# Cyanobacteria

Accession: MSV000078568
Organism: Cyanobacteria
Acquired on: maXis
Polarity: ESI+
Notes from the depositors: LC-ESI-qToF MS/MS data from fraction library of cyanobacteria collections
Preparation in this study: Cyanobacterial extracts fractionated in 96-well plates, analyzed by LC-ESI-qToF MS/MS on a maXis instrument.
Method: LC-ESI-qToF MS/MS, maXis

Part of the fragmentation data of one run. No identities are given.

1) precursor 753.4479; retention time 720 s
#MZ  int
90.9782  4
94.0637  4
220.1717  4
226.9475  7
273.1107  4
381.2976  4
382.2736  4
420.8719  4
431.0583  4
498.9072  5
578.5175  3
588.3046  4
605.8890  4
618.4057  3
620.4446  4
621.4046  5
621.4532  4
685.4327  100
686.3470  3
686.4361  47
686.8303  4
687.4377  7
688.4409  6
709.3735  3
711.3746  7
750.5353  7
751.4449  6
751.5319  6

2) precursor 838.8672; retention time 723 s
#MZ  int
158.9644  15
173.0779  32
175.1234  16
179.1228  11
226.9507  100
243.0383  10
265.9651  10
294.9366  12
301.1812  10
362.9306  20
391.6774  9
430.9130  34
431.9207  11
463.3118  10
467.3645  9
498.9046  9
566.8895  45
580.2758  9
583.2398  11
615.5140  9
625.9962  9
634.8785  25
702.8633  20
770.8492  12
773.6361  10
805.9453  11
835.6016  10
836.5882  15

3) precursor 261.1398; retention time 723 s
#MZ  int
143.0893  44
187.0584  57
259.1366  100

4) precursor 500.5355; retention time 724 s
#MZ  int
158.9665  20
162.9917  7
179.1095  6
184.8870  7
209.1193  5
226.9518  100
228.9558  7
257.0698  5
294.9435  25
296.9959  7
298.9782  5
326.8716  6
330.3169  5
333.1188  7
362.9263  32
363.9307  6
374.2846  6
388.8506  8
389.8441  5
429.1845  5
430.9143  4
440.3846  5
453.0666  5
496.5646  5
497.5661  18
497.8249  5
498.4922  5
498.5611  9

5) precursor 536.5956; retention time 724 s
#MZ  int
228.9611  21
265.9611  45
270.3090  35
281.2899  18
282.2823  65
282.8162  18
284.2945  100
284.3230  39
285.3093  36
286.3025  17
299.2885  16
336.9260  32
337.1745  21
401.9538  19
450.4954  17
452.7624  16
470.1186  17
471.3104  19
492.4143  19
492.5699  16
494.5284  33
520.6343  18
521.5839  18
532.8618  19
533.4757  19
533.5469  21
534.3835  20
534.5661  42

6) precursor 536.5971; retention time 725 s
#MZ  int
114.1245  23
116.1060  23
146.1865  23
213.2465  32
256.2632  21
265.9593  49
282.2808  75
282.3073  40
283.3207  25
284.2961  100
284.3362  27
285.3352  22
336.9316  24
371.1764  21
399.1571  23
403.0073  27
408.8334  28
453.7901  23
464.3750  21
465.3662  23
478.5314  31
479.5372  28
492.5497  50
494.5265  76
520.5726  29
533.3219  54
534.5596  71
534.7049  22

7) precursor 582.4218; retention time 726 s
#MZ  int
158.9631  10
268.2980  10
280.1114  10
281.3018  9
282.2814  16
299.3070  16
311.9307  13
378.9271  8
379.9173  12
479.5372  8
492.5469  9
493.5583  15
501.7404  10
515.3568  9
520.5768  11
521.5798  8
536.5765  100
537.5325  21
537.5834  21
537.7696  10
538.5547  8
538.5926  16
561.5504  9
566.5038  9
570.8749  9
578.7908  8
580.3141  8
580.6522  16

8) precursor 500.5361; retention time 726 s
#MZ  int
100.0732  6
158.9632  38
184.8846  7
226.2526  8
226.9507  100
227.9540  10
235.1698  7
252.8783  5
255.2861  6
264.1476  6
275.2001  6
283.3181  7
294.9346  9
294.9657  6
333.1182  5
362.9270  19
364.9377  6
430.9164  14
435.2046  5
437.2399  6
496.5664  5
497.2747  5
497.5733  16
497.8296  7
498.2960  7
498.3848  6
498.4381  5
498.5146  6

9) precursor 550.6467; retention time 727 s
#MZ  int
140.0320  17
154.1629  20
199.0914  19
226.9440  19
254.2854  19
266.2859  18
268.3048  20
270.2902  18
284.2945  30
298.3484  18
299.3567  18
301.0113  18
340.3453  18
464.5281  27
464.7126  18
465.5161  20
474.4808  20
478.2076  18
481.2605  22
492.4741  18
492.5473  100
493.5607  30
494.5544  22
513.8836  21
533.1490  20
547.5735  25
548.4865  26
548.5681  24

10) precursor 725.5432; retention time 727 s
#MZ  int
419.9284  4
497.2950  5
685.4316  100
686.4343  49
687.4438  13
719.9901  3
723.5777  6
723.9988  3

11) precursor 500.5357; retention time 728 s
#MZ  int
90.9742  5
132.9894  6
158.9646  7
184.8907  7
184.9138  7
198.7826  7
205.0777  5
223.0572  5
226.9510  100
227.9473  4
228.9572  6
260.2571  6
304.2622  5
319.1380  6
320.8573  5
330.0630  6
359.2749  8
362.9262  29
365.9182  5
391.6686  7
430.9138  11
459.3780  6
496.5521  5
497.2910  5
497.5430  11
498.2368  5
498.5034  6
498.5858  16

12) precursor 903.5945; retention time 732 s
#MZ  int
157.1007  9
158.9658  14
191.0676  11
226.9514  100
228.9520  8
241.1127  9
241.1745  8
362.9224  26
396.4266  13
430.9149  28
494.2619  9
498.8959  8
538.2391  9
566.2413  13
566.8809  12
581.2805  9
592.2512  9
593.3657  8
605.4150  10
625.2628  13
634.8754  17
702.8701  12
703.3910  13
769.5537  12
770.8528  15
837.4764  15
839.5228  11
865.5309  8

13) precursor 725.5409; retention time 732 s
#MZ  int
146.0543  6
218.9221  5
226.9501  9
265.9558  9
350.1867  6
410.7918  5
462.4005  6
467.5379  5
468.5491  6
469.2904  5
472.9016  5
483.2999  9
484.5057  6
565.3444  6
568.8990  6
588.4891  6
614.9719  5
669.5866  5
685.4368  100
686.4421  52
687.4413  11
689.4628  6
705.4616  6
706.1754  5
721.5798  5
722.4746  10
722.5531  6
723.5709  8

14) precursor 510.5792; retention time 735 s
#MZ  int
223.9699  4
240.2719  8
254.2838  46
255.2889  11
258.2777  8
268.3018  5
269.3007  5
282.3144  23
283.3210  6
284.2919  5
286.3076  7
287.3174  5
324.3734  6
423.1292  4
464.5179  5
488.4210  5
492.5460  34
493.5479  13
506.8804  5
507.3232  5
507.8044  4
508.5780  100

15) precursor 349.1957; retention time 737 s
#MZ  int
216.9269  73
223.0875  78
279.1595  94
284.8040  90
311.9060  96
316.7151  80
347.1228  65
347.1855  100
347.2464  59
347.2943  92

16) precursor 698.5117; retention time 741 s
#MZ  int
98.0902  10
158.9642  9
162.1113  10
187.1210  10
211.0897  9
226.9518  100
286.9070  9
290.9631  9
294.9430  9
311.3004  11
362.9257  38
363.9232  9
430.9133  20
466.1521  10
485.4869  9
494.5638  10
511.5461  9
563.4674  10
566.8876  34
577.4604  9
578.7237  9
618.9208  11
633.4977  9
634.8710  15
695.5790  12
696.4971  10
696.5644  12
696.6478  22

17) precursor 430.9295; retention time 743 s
#MZ  int
90.9731  8
129.9888  6
148.9133  6
158.9644  24
164.0301  6
191.1086  6
226.8577  7
226.9508  100
227.9515  7
293.2046  7
294.2005  6
294.9449  7
295.1160  7
311.3194  6
319.2313  7
334.0822  7
342.1550  7
362.9158  4
428.2945  7
428.3769  7
429.2871  13
429.3130  14
429.3554  7
429.4073  6

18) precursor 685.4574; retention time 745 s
#MZ  int
129.9934  22
214.1223  24
226.9499  57
243.1782  24
281.2485  25
288.1525  24
312.2930  29
319.1533  24
362.9329  26
399.2448  20
416.3729  23
430.9136  41
434.3293  25
447.9094  24
453.0882  22
618.5253  25
620.4228  54
620.5618  36
621.4142  52
621.5647  29
622.2976  25
650.9230  25
667.4062  22
675.2596  24
681.5889  32
681.9735  26
683.4293  100
683.5626  33

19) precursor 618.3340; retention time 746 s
#MZ  int
91.9547  9
191.1473  8
227.9532  9
237.1058  9
247.7336  8
297.1039  8
315.0575  100
316.0594  40
317.0549  44
333.0675  57
334.0722  19
335.0625  27
356.0919  8
377.2014  9
520.9201  9
521.2242  99
522.2305  24
523.2253  30
524.2324  21
562.2485  12
564.2503  8
572.5026  10
577.2832  84
578.2997  48
579.2842  38
580.2793  14
585.8846  10
614.9519  10

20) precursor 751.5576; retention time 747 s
#MZ  int
145.0649  43
158.9684  43
201.0766  24
204.9871  27
226.9523  100
227.9549  30
229.0421  25
362.9275  47
363.2553  27
410.4728  30
447.8992  24
462.3187  25
466.5331  26
483.2934  25
495.2854  39
497.3075  70
582.4161  33
582.8533  25
642.5867  25
683.4210  42
685.4119  25
694.4564  27
708.4664  24
709.3804  56
711.7333  28
718.1616  24
748.8536  24
749.5217  44

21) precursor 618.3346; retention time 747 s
#MZ  int
182.0460  11
220.1013  10
226.9489  10
311.9307  12
315.0574  100
316.0586  34
317.0569  32
318.0501  15
318.0732  12
333.0663  64
335.0669  23
336.0734  12
349.2567  9
402.2605  10
411.9337  9
417.1405  10
419.1102  9
463.1706  11
521.2256  65
522.2244  16
523.2216  47
577.2870  84
578.2892  16
579.2806  54
580.2962  17
581.4877  13
582.9218  10
615.5528  12

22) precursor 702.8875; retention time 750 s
#MZ  int
119.0583  9
158.9659  35
159.9698  8
180.0966  8
197.1090  8
214.7956  11
224.8689  9
226.9515  100
345.6764  9
362.9251  27
363.9261  12
386.2027  10
430.9135  97
431.0226  11
431.9124  10
467.5416  8
494.5739  8
495.5515  8
498.9066  22
566.9021  25
570.3525  11
635.4226  28
635.9705  9
652.4983  8
663.4537  10
670.5775  8
698.9853  14
699.4860  11

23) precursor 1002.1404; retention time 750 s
#MZ  int
158.9618  6
226.9521  24
265.9590  7
340.0382  6
348.9774  7
360.9494  7
362.9230  39
431.8900  6
465.3109  7
466.5376  16
467.5320  12
494.5666  100
495.5699  47
495.8029  6
496.5816  10
497.5432  6
566.8795  10
596.3800  6
610.6955  8
688.4180  7
702.8580  8
715.4875  6
789.2032  6
866.6589  7
910.6434  6
932.7266  7
959.2982  6
999.6193  8
